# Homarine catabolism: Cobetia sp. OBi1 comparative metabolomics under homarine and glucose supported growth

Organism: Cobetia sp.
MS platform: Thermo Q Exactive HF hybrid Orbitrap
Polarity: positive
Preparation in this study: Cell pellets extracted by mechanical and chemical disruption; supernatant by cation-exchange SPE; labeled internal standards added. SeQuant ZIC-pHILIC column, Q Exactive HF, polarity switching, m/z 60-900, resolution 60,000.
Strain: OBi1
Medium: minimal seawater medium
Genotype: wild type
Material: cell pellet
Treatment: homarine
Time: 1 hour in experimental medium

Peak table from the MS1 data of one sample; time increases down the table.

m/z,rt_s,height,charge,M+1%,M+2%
144.063,504,1.1e4,-,-,-
262.238,504,1.0e4,-,-,-
135.030,504,9.6e3,-,-,-
392.288,504,8.8e3,-,-,-
280.942,504,7.4e3,-,-,-
139.075,504,7.1e3,-,-,-
193.010,505,7.3e4,-,-,-
331.083,505,4.9e4,-,-,-
213.107,505,2.0e4,-,-,-
117.114,505,1.8e4,-,-,-
203.053,505,1.4e4,-,-,-
146.092,505,1.2e4,-,-,-
333.169,505,1.1e4,-,-,-
154.554,505,1.0e4,-,-,-
366.142,505,9.2e3,-,-,-
328.086,505,9.1e3,-,-,-
155.557,505,9.1e3,-,-,-
357.099,505,7.9e3,-,-,-
400.888,505,7.6e3,-,-,-
227.016,506,8.8e3,-,-,-
436.342,506,7.2e3,-,-,-
113.033,507,7.1e4,-,-,-
276.128,507,4.8e4,-,-,-
309.101,507,4.2e4,-,-,-
228.143,507,3.1e4,-,-,-
216.107,507,2.8e4,-,-,-
153.041,507,1.1e4,-,-,-
168.123,507,1.0e4,-,-,-
259.121,507,9.3e3,-,-,-
151.087,507,8.2e3,-,-,-
279.019,507,7.3e3,-,-,-
127.140,508,3.2e4,-,-,-
242.123,508,2.3e4,-,-,-
89.035,508,2.1e4,-,-,-
131.043,508,1.9e4,-,-,-
153.054,508,1.4e4,-,-,-
79.125,508,1.4e4,-,-,-
110.035,508,7.6e3,-,-,-
280.183,508,7.2e3,-,-,-
218.063,509,1.3e4,-,-,-
155.155,509,9.7e3,-,-,-
332.186,509,8.9e3,-,-,-
193.095,509,8.7e3,-,-,-
136.112,509,8.5e3,-,-,-
81.135,509,7.5e3,-,-,-
191.999,509,7.2e3,-,-,-
244.118,510,1.7e4,-,-,-
123.081,510,1.4e4,-,-,-
415.212,510,1.1e4,-,-,-
107.071,510,1.0e4,-,-,-
198.113,510,9.4e3,-,-,-
199.115,510,9.2e3,-,-,-
128.082,510,8.7e3,-,-,-
116.985,510,7.8e3,-,-,-
121.040,510,7.7e3,-,-,-
277.199,511,3.0e4,-,-,-
148.097,511,2.3e4,-,-,-
185.076,511,1.2e4,-,-,-
137.044,511,1.2e4,-,-,-
136.971,511,1.1e4,-,-,-
313.176,511,8.5e3,-,-,-
189.135,511,8.0e3,-,-,-
150.113,511,7.9e3,-,-,-
153.090,512,3.6e4,-,-,-
284.134,512,1.6e4,-,-,-
359.104,512,1.3e4,-,-,-
226.107,512,1.3e4,-,-,-
163.075,512,1.2e4,-,-,-
170.065,512,1.1e4,-,-,-
753.022,512,1.1e4,-,-,-
186.060,512,8.6e3,-,-,-
182.190,512,8.1e3,-,-,-
115.050,512,7.7e3,-,-,-
156.138,512,7.4e3,-,-,-
106.053,513,3.4e4,-,-,-
757.017,513,3.0e4,-,-,-
761.011,513,1.9e4,-,-,-
220.133,513,1.4e4,-,-,-
681.484,513,9.2e3,-,-,-
164.107,513,6.9e3,-,-,-
139.050,514,6.4e4,-,-,-
220.118,514,5.0e4,-,-,-
755.020,514,2.0e4,-,-,-
188.054,514,1.8e4,-,-,-
167.070,514,1.3e4,-,-,-
134.081,514,7.2e3,-,-,-
228.196,515,6.5e4,-,-,-
223.097,515,5.5e4,-,-,-
80.948,515,3.4e4,-,-,-
129.102,515,3.2e4,-,-,-
257.153,515,2.9e4,-,-,-
759.014,515,2.5e4,-,-,-
198.097,515,2.0e4,-,-,-
447.347,515,1.2e4,-,-,-
140.057,515,1.1e4,-,-,-
256.264,515,1.1e4,-,-,-
164.057,516,1.9e4,-,-,-
234.185,516,1.0e4,-,-,-
145.080,516,8.7e3,-,-,-
228.232,516,8.4e3,-,-,-
